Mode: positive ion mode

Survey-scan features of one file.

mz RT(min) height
156.995 15.70 1.2e1
589.566 15.70 1.1e1
145.956 15.71 3.5e1
594.585 15.71 2.8e1
632.622 15.71 2.5e1
772.490 15.71 1.3e1
113.514 15.71 1.1e1
552.550 15.72 3.8e1
758.488 15.72 3.7e1
610.625 15.72 2.6e1
600.571 15.72 1.6e1
927.260 15.72 1.6e1
672.640 15.72 1.6e1
273.163 15.72 1.5e1
494.810 15.73 2.4e1
606.594 15.74 3.1e1
676.662 15.74 1.6e1
183.958 15.74 1.4e1
586.515 15.75 1.4e1
302.901 15.75 1.2e1
786.500 15.75 7.4e0
562.525 15.75 3.3e1
602.568 15.75 2.3e1
158.963 15.75 1.8e1
110.523 15.75 1.2e1
117.963 15.75 1.0e1
651.660 15.76 1.3e1
485.350 15.76 8.1e0
604.573 15.77 3.3e1
610.612 15.77 2.0e1
670.631 15.77 1.5e1
541.555 15.77 1.0e1
136.025 15.77 7.3e0
538.532 15.78 4.0e1
551.525 15.78 2.1e1
642.589 15.78 1.7e1
102.506 15.78 9.1e0
137.963 15.78 8.1e0
101.960 15.78 7.1e0
397.210 15.79 3.6e1
567.577 15.79 1.7e1
109.521 15.79 1.4e1
655.605 15.80 1.0e1
620.615 15.80 3.6e1
660.641 15.80 1.8e1
644.609 15.80 1.7e1
678.681 15.80 1.0e1
393.222 15.81 3.8e1
384.356 15.81 2.5e1
588.557 15.81 2.5e1
339.348 15.81 2.4e1
494.459 15.81 1.6e1
178.990 15.81 9.1e0
550.531 15.83 3.8e1
623.623 15.83 1.9e1
583.615 15.83 1.5e1
112.964 15.83 1.0e1
568.577 15.84 3.1e1
565.555 15.84 1.5e1
245.884 15.85 2.4e1
553.557 15.85 2.3e1
541.545 15.85 1.6e1
110.520 15.85 1.6e1
494.803 15.85 1.5e1
674.644 15.86 2.5e1
142.990 15.86 2.1e1
640.593 15.86 1.6e1
594.597 15.86 3.7e1
606.581 15.86 2.9e1
569.584 15.86 1.8e1
662.649 15.86 1.8e1
663.674 15.87 1.5e1
527.520 15.87 1.1e1
514.531 15.87 9.1e0
536.514 15.88 3.3e1
608.612 15.88 3.0e1
101.008 15.88 2.0e1
165.990 15.88 1.9e1
614.569 15.89 3.1e1
548.511 15.89 2.9e1
607.598 15.89 2.4e1
273.164 15.89 2.4e1
101.013 15.89 2.0e1
551.533 15.89 1.8e1
590.569 15.90 3.9e1
540.549 15.90 3.6e1
406.332 15.90 3.0e1
103.958 15.90 2.7e1
622.623 15.90 2.6e1
593.582 15.90 2.3e1
526.516 15.90 2.1e1
617.569 15.90 9.9e0
582.594 15.91 3.1e1
632.610 15.91 2.8e1
512.530 15.91 2.3e1
158.963 15.91 1.9e1
554.573 15.91 3.0e1
391.284 15.91 1.2e1
606.594 15.92 3.4e1
588.541 15.92 2.6e1
534.508 15.92 2.2e1
550.540 15.93 3.7e1
604.579 15.93 3.6e1
393.232 15.93 1.0e1
552.548 15.94 3.6e1
648.646 15.94 3.2e1
636.633 15.94 2.7e1
102.125 15.94 2.4e1
574.528 15.94 2.2e1
619.616 15.94 1.7e1
518.462 15.94 1.0e1
562.539 15.95 3.2e1
145.953 15.95 2.7e1
634.639 15.95 2.6e1
282.905 15.96 1.5e1
535.509 15.97 1.1e1
285.296 15.97 3.9e1
576.545 15.97 3.2e1
647.632 15.97 1.5e1
621.609 15.97 1.3e1
384.345 15.97 1.0e1
524.518 15.98 2.7e1
622.633 15.99 2.5e1
640.609 15.99 7.1e0
146.984 16.00 3.9e1
140.999 16.00 3.6e1
536.520 16.00 2.8e1
588.544 16.00 2.7e1
625.635 16.00 1.2e1
284.911 16.01 2.3e1
228.199 16.01 1.7e1
672.635 16.01 1.6e1
391.293 16.01 1.3e1
680.707 16.01 1.1e1
114.014 16.01 8.1e0
590.553 16.02 3.8e1
568.582 16.02 3.5e1
182.191 16.02 2.4e1
560.508 16.02 2.3e1
577.543 16.02 2.1e1
688.670 16.02 1.5e1
590.578 16.02 3.3e1
648.633 16.02 2.7e1
642.596 16.02 2.7e1
622.616 16.02 2.6e1
140.961 16.02 2.4e1
619.612 16.02 2.0e1
149.022 16.02 1.0e1
178.992 16.02 9.1e0
576.539 16.03 2.8e1
140.964 16.03 2.7e1
638.670 16.03 1.6e1
569.597 16.03 1.4e1
813.199 16.03 1.0e1
557.585 16.03 6.1e0
109.522 16.04 8.1e0
243.890 16.05 3.7e1
650.654 16.05 2.3e1
615.537 16.05 9.3e0
481.469 16.05 6.1e0
541.566 16.06 1.7e1
101.511 16.06 1.4e1
109.021 16.06 7.1e0
632.613 16.07 2.7e1
634.619 16.07 2.5e1
618.597 16.08 3.3e1
510.499 16.08 2.8e1
715.197 16.08 2.6e1
522.498 16.08 2.1e1
114.017 16.08 7.1e0
555.446 16.08 6.1e0
524.511 16.08 2.9e1
579.567 16.08 1.9e1
536.512 16.09 2.9e1
567.577 16.09 2.0e1
105.955 16.09 1.0e1
241.886 16.10 3.6e1
453.789 16.10 2.2e1
555.578 16.10 1.9e1
215.127 16.10 1.6e1
441.308 16.10 9.1e0
544.481 16.10 8.1e0
620.607 16.11 3.1e1
284.913 16.11 2.2e1
158.964 16.11 1.5e1
563.536 16.11 1.2e1
677.679 16.11 1.1e1
109.517 16.11 9.1e0
751.524 16.11 8.1e0
122.961 16.11 6.1e0
594.596 16.12 3.5e1
406.329 16.12 3.5e1
186.979 16.12 2.9e1
273.166 16.12 2.0e1
692.725 16.12 1.1e1
578.574 16.13 3.7e1
604.577 16.13 3.5e1
610.609 16.13 2.6e1
548.518 16.13 2.0e1
165.993 16.13 1.1e1
